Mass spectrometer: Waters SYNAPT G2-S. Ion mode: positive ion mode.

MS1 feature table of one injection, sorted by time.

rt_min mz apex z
24.07 890.159 3.3e2 -
24.07 429.307 3.1e2 -
24.07 533.378 2.7e2 -
24.07 526.419 2.0e2 -
24.07 452.565 4.3e2 -
24.07 283.212 4.0e2 3
24.07 913.144 3.9e2 -
24.07 286.330 3.8e2 -
24.07 532.377 3.0e2 -
24.07 342.713 2.8e2 -
24.07 368.601 2.8e2 -
24.07 448.245 2.7e2 -
24.07 301.278 2.1e2 -
24.07 1024.597 2.5e2 -
24.08 352.231 2.4e2 -
24.08 477.253 2.3e2 -
24.10 309.322 2.4e2 -
24.10 356.245 2.2e2 -
24.10 198.156 2.7e2 -
24.10 461.264 2.4e2 -
24.10 157.972 2.2e2 -
24.11 314.873 2.2e2 -
24.11 330.247 2.2e2 -
24.12 448.238 2.4e2 -
24.12 291.217 4.1e2 -
24.12 824.134 3.6e2 -
24.12 305.891 2.7e2 -
24.12 937.542 2.5e2 -
24.12 631.374 2.4e2 -
24.12 1080.329 2.0e2 -
24.13 171.109 3.2e2 -
24.13 199.177 2.3e2 -
24.13 533.248 2.2e2 -
24.14 491.273 4.0e2 -
24.14 278.542 2.0e2 -
24.15 306.222 4.1e2 -
24.15 936.547 2.7e2 -
24.15 338.236 2.3e2 -
24.15 653.394 2.1e2 -
24.15 839.150 3.6e2 -
